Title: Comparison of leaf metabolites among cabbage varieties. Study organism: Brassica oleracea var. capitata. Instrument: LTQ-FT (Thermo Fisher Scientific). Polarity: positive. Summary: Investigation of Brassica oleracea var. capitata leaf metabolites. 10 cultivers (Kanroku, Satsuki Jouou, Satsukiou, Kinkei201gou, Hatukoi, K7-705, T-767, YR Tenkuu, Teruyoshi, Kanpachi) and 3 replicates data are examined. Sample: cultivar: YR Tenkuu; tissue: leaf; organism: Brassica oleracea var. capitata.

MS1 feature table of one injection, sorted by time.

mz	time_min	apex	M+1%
609.291	44.00	4.3e4	-
235.180	44.03	5.3e5	-
236.184	44.32	1.2e5	-
378.035	44.59	6.4e5	-
235.180	44.59	5.3e5	-
381.035	44.65	4.3e4	-
955.619	44.74	6.9e4	30
378.035	44.84	6.8e5	-
613.482	44.84	1.4e5	26
380.032	44.87	2.0e5	-
954.615	44.93	1.4e5	-
235.180	45.08	5.4e5	-
380.032	45.11	2.0e5	-
376.043	45.11	7.2e4	-
236.184	45.30	1.3e5	-
235.180	45.43	5.7e5	-
377.041	45.43	1.3e5	7
380.032	45.46	2.2e5	20
380.032	45.59	2.1e5	18
378.035	45.62	6.9e5	-
716.567	45.62	1.6e5	39
540.612	45.84	1.1e5	10
377.041	45.94	1.4e5	-
540.612	46.16	9.4e4	-
378.035	46.19	7.1e5	15
376.043	46.19	7.2e4	-
756.554	46.29	4.3e4	-
235.180	46.42	5.8e5	22
379.038	46.51	1.1e5	-
378.035	46.61	7.7e5	-
380.032	46.61	2.3e5	-
540.612	46.74	1.1e5	-
378.035	46.77	7.0e5	-
235.180	46.77	5.5e5	-
376.043	46.77	7.2e4	11
380.032	46.83	2.2e5	19
235.180	46.96	5.5e5	-
554.176	46.99	6.7e4	-
378.035	47.17	6.9e5	16
378.035	47.29	6.4e5	-
380.032	47.29	2.0e5	-
377.041	47.29	1.4e5	-
235.180	47.54	5.7e5	22
376.034	47.75	1.4e5	-
378.035	47.86	7.3e5	-
235.180	47.86	6.1e5	23
380.032	47.86	2.2e5	-
377.041	47.86	1.3e5	-
377.041	48.04	1.4e5	-
378.035	48.07	7.1e5	-
236.184	48.13	1.4e5	-
376.043	48.13	7.8e4	-
378.035	48.32	7.4e5	-
376.043	48.35	7.6e4	17
235.180	48.38	5.9e5	22
381.035	48.38	4.7e4	-
717.571	48.51	2.0e5	-
716.553	48.54	4.6e4	34
378.035	48.63	7.6e5	14
718.574	48.63	4.9e4	24
716.567	48.66	5.1e5	-
716.535	48.78	6.0e4	40
377.041	48.84	1.4e5	-
236.184	48.90	1.4e5	-
381.035	49.00	4.6e4	-
376.038	49.03	8.7e5	-
378.035	49.03	7.9e5	13
235.180	49.03	6.2e5	-
308.001	49.03	4.2e4	-
378.035	49.15	6.9e5	-
236.184	49.18	1.1e5	-
378.035	49.45	7.4e5	14
403.232	49.45	1.1e5	18
381.035	49.45	4.2e4	-
377.041	49.48	1.3e5	-
235.180	49.60	5.9e5	-
381.035	49.69	4.5e4	18
379.038	49.75	1.1e5	-
236.184	49.78	1.2e5	-
378.035	49.93	7.6e5	14
585.451	49.93	1.8e5	34
1355.780	49.93	4.7e4	68
235.180	49.96	6.1e5	22
764.531	49.96	2.6e5	55
769.487	49.96	6.7e4	47
747.505	49.99	7.0e4	-
378.035	50.21	7.6e5	14
235.180	50.21	6.2e5	22
781.558	50.24	4.1e4	22
236.184	50.36	1.1e5	-
780.555	50.36	7.7e4	-
235.180	50.49	6.2e5	-
1465.125	50.49	4.5e4	-
732.562	50.52	1.1e6	40
378.035	50.52	8.4e5	-
380.032	50.52	2.3e5	-
732.579	50.55	9.0e4	-
732.593	50.55	5.0e4	35
1464.122	50.58	5.4e4	-
628.195	50.74	7.3e4	-
377.041	50.95	1.5e5	-
378.035	50.98	8.1e5	-
609.269	51.01	4.2e4	-
235.180	51.11	6.6e5	22
377.041	51.11	1.5e5	-
768.563	51.11	1.3e5	42
379.038	51.11	1.2e5	22
308.000	51.20	4.1e4	-
381.035	51.23	4.7e4	-
236.184	51.29	1.3e5	-
380.032	51.32	2.5e5	-
377.041	51.32	1.6e5	-
308.000	51.32	4.5e4	-
732.562	51.48	7.9e5	40
235.180	51.48	6.4e5	24
1139.654	51.51	1.5e5	-
732.529	51.51	9.4e4	33
308.000	51.60	4.7e4	-
378.035	51.63	9.2e5	-
235.180	51.63	7.1e5	-
380.032	51.63	2.7e5	-
379.038	51.73	1.2e5	-
236.184	51.82	1.3e5	7
381.035	51.82	5.4e4	-
308.000	51.82	4.8e4	-
391.284	51.82	4.2e4	-
376.042	51.88	9.4e4	-
376.038	51.90	1.0e6	16
380.032	51.90	2.7e5	-
236.184	51.90	1.6e5	-
1124.721	51.90	7.0e4	-
391.284	51.96	1.1e5	26
609.269	51.96	4.3e4	-
999.558	52.02	4.4e4	58
235.180	52.05	6.9e5	22
381.035	52.10	5.3e4	-
308.000	52.13	4.5e4	-
1141.660	52.13	4.4e4	-
961.586	52.13	4.4e4	69
235.180	52.16	6.5e5	22
377.041	52.16	1.6e5	-
956.631	52.16	1.5e5	51
378.035	52.28	7.8e5	-
236.184	52.28	1.1e5	-
377.041	52.38	1.5e5	-
1124.721	52.41	6.1e4	-
380.032	52.44	2.2e5	-
379.038	52.46	1.1e5	-
842.673	52.55	1.6e5	52
795.581	52.67	5.3e4	-
615.498	52.69	4.4e4	58
607.292	52.72	1.0e6	43
799.534	52.72	5.7e4	45
794.578	52.75	1.2e5	-
607.268	52.75	1.1e5	37
724.371	52.75	4.6e4	48
1106.671	52.75	4.3e4	-
1140.657	52.78	1.1e5	-
378.035	52.81	7.2e5	-
235.180	52.92	6.2e5	19
380.032	52.92	2.0e5	4
1123.752	52.92	4.8e4	-
1105.668	52.95	5.2e4	-
235.165	52.98	4.5e4	-
702.214	53.09	4.6e4	-
493.117	53.09	4.1e4	-
377.041	53.12	1.3e5	-
1124.683	53.14	7.3e5	-
378.035	53.14	7.0e5	-
1124.610	53.17	8.1e4	-
377.041	53.25	1.4e5	-
1123.680	53.30	1.1e6	-
1125.686	53.30	2.7e5	-
726.360	53.33	7.7e5	-
378.035	53.33	7.5e5	-
235.180	53.33	6.0e5	18
1123.606	53.33	1.3e5	-
495.114	53.33	4.7e4	-
816.657	53.38	7.6e4	-
726.327	53.41	8.7e4	-
377.041	53.44	1.4e5	7
728.366	53.44	5.3e4	-
235.166	53.49	6.5e4	-
727.363	53.54	2.8e5	-
380.032	53.62	2.1e5	-
236.184	53.62	1.4e5	-
1126.689	53.65	6.8e4	-
235.166	53.65	4.1e4	-
493.117	53.68	4.5e4	-
235.180	53.79	6.1e5	-
235.165	53.92	6.8e4	-
380.032	53.98	2.2e5	-
378.035	54.28	6.5e5	-
235.180	54.28	5.8e5	-
377.041	54.37	1.2e5	-
771.502	54.40	4.4e4	44
381.035	54.40	4.3e4	-
380.032	54.49	2.0e5	-
236.184	54.49	1.3e5	-
766.547	54.49	1.3e5	55
381.035	54.61	4.1e4	-
235.180	54.70	5.9e5	22
377.041	54.73	1.3e5	-
235.180	54.82	5.7e5	-
380.032	54.84	2.1e5	-
842.672	54.93	5.9e4	45
235.180	54.96	9.0e5	-
609.281	55.07	2.9e6	28
376.038	55.07	1.7e6	16
810.416	55.07	1.0e6	78
540.613	55.07	6.4e5	79
380.032	55.07	4.8e5	18
1101.700	55.07	4.3e5	62
379.038	55.07	2.3e5	13
308.000	55.07	2.1e5	-
236.184	55.07	1.9e5	-
378.026	55.07	1.4e5	12
810.374	55.07	1.4e5	91
625.276	55.07	6.8e4	-
378.018	55.07	4.6e4	-
641.271	55.07	4.2e4	21
810.399	55.10	1.6e5	93
551.352	55.10	1.1e5	64
235.183	55.10	1.0e5	-
818.414	55.10	7.2e4	84
810.339	55.10	6.1e4	73
1360.763	55.10	5.5e4	160
311.001	55.20	7.7e4	-
308.001	55.23	5.9e5	12
311.995	55.23	1.5e5	4
307.994	55.25	7.5e4	15
236.184	55.30	4.9e4	-
309.004	55.32	6.3e4	-
311.001	55.32	5.9e4	-
376.038	55.45	9.5e4	-
311.001	55.45	5.9e4	-
311.001	55.54	6.9e4	-
235.180	55.77	2.1e5	23
311.995	55.77	1.4e5	19
265.954	55.77	4.9e4	-
376.038	55.79	9.7e4	-
309.995	55.79	8.5e4	-
609.269	55.79	8.5e4	-
309.004	55.79	7.4e4	5
308.004	55.79	5.4e4	-
267.951	55.79	4.8e4	-
378.035	55.81	8.1e4	14
540.612	55.81	4.9e4	-
378.035	55.96	5.9e4	-
308.001	56.09	3.9e5	-
235.180	56.09	1.9e5	15
311.995	56.24	1.7e5	20
376.038	56.24	1.1e5	-
311.001	56.24	9.3e4	-
378.035	56.24	9.2e4	-
309.004	56.24	8.9e4	-
540.613	56.24	7.4e4	71
609.238	56.24	5.2e4	20
235.180	56.26	2.5e5	12
267.951	56.26	5.3e4	-
236.184	56.26	4.9e4	-
311.995	56.72	6.9e4	-
376.038	56.72	5.1e4	-
378.035	56.72	5.0e4	-
